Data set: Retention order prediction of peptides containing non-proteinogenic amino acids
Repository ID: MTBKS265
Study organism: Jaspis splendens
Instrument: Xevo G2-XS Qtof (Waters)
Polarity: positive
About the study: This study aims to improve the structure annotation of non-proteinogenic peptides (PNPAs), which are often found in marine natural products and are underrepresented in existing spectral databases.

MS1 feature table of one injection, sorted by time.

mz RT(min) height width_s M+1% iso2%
186.964 0.50 3.0e2 1 - -
163.940 0.50 4.1e2 1 - -
135.944 0.51 4.8e2 1 - -
96.964 0.51 6.0e2 1 - -
146.947 0.51 2.3e2 1 - -
163.945 0.52 4.7e2 1 - -
135.947 0.52 3.6e2 3 - -
186.957 0.52 5.4e2 1 17 -
130.967 0.53 2.7e2 1 - -
128.949 0.53 3.0e2 3 - -
143.960 0.53 2.8e2 2 - -
97.972 0.54 4.0e2 2 - -
163.940 0.56 5.6e2 2 - -
128.954 0.56 2.7e2 2 - -
135.937 0.56 2.4e2 3 - -
113.963 0.57 2.7e2 1 - -
155.985 0.58 2.4e2 0 - -
118.947 0.58 2.5e2 1 - -
96.961 0.59 6.1e2 2 - -
143.957 0.59 4.3e2 1 12 -
155.988 0.60 2.3e2 0 - -
100.932 0.60 2.3e2 1 - -
128.951 0.60 4.3e2 0 - -
100.936 0.61 2.4e2 1 - -
97.968 0.61 5.8e2 3 - -
155.009 0.61 2.9e2 1 - -
130.966 0.62 3.6e2 1 - -
132.955 0.63 2.3e2 1 - -
100.934 0.63 2.9e2 0 - -
89.941 0.64 2.7e2 1 - -
142.961 0.65 2.4e2 1 - -
163.937 0.65 2.5e2 3 - -
146.937 0.65 2.4e2 1 - -
135.945 0.66 4.9e2 4 - -
128.948 0.66 2.9e2 1 - -
143.958 0.66 2.5e2 4 - -
158.965 0.67 5.0e2 1 - -
128.952 0.67 3.4e2 1 - -
186.957 0.67 5.1e2 2 - -
68.978 0.68 3.9e2 1 - -
496.901 0.68 3.2e2 1 - -
214.916 0.68 3.3e2 1 - -
186.959 0.68 2.9e2 1 - -
231.917 0.68 3.6e2 1 18 -
159.065 0.68 4.5e2 1 - -
185.958 0.68 3.7e2 1 - -
272.043 0.68 2.7e2 1 - -
203.971 0.69 4.5e2 1 - -
415.866 0.69 3.6e2 1 - -
105.007 0.69 4.8e2 1 - -
147.044 0.69 4.0e2 1 - -
130.041 0.69 3.2e2 1 - -
244.001 0.69 4.4e2 1 - -
413.913 0.69 3.0e2 0 29 -
70.985 0.69 2.5e2 1 - -
299.887 0.69 3.6e2 1 - -
113.008 0.69 2.5e2 1 - -
70.981 0.70 6.0e2 1 - -
131.036 0.70 4.9e2 2 - -
82.020 0.70 4.3e2 1 - -
84.011 0.70 3.0e2 1 - -
82.543 0.70 3.4e2 1 - -
614.895 0.70 3.8e2 1 - -
499.913 0.70 3.5e2 1 - -
69.981 0.70 3.4e2 1 - -
220.980 0.70 3.2e2 3 - -
314.952 0.70 2.6e2 1 - -
199.098 0.70 3.5e2 2 - -
584.890 0.70 5.5e2 1 - -
244.022 0.70 4.8e2 2 - -
134.995 0.70 4.7e2 1 - -
299.892 0.70 3.1e2 2 - -
500.905 0.70 2.7e2 1 - -
696.866 0.70 2.4e2 1 94 -
469.912 0.70 2.4e2 1 - -
415.876 0.71 4.6e2 1 - -
583.889 0.71 4.5e2 1 46 -
221.087 0.71 4.3e2 1 - -
127.032 0.71 3.5e2 1 - -
68.020 0.71 3.5e2 1 - -
451.907 0.71 3.2e2 0 - -
869.840 0.71 2.9e2 2 75 -
582.890 0.71 5.7e2 2 - -
413.924 0.71 5.5e2 1 - -
272.944 0.71 4.0e2 2 - -
204.966 0.71 3.2e2 1 - -
245.160 0.71 2.8e2 2 - -
130.033 0.71 2.5e2 1 - -
68.015 0.71 2.3e2 3 - -
84.959 0.71 2.3e2 1 - -
152.036 0.71 4.1e2 2 - -
103.005 0.71 3.5e2 3 - -
453.902 0.71 3.2e2 1 - -
219.985 0.71 2.5e2 2 - -
70.978 0.71 5.8e2 1 - -
243.994 0.71 3.8e2 2 - -
613.880 0.71 3.6e2 1 - -
644.879 0.71 2.9e2 1 - -
198.940 0.71 4.4e2 2 - -
754.874 0.71 3.9e2 2 - -
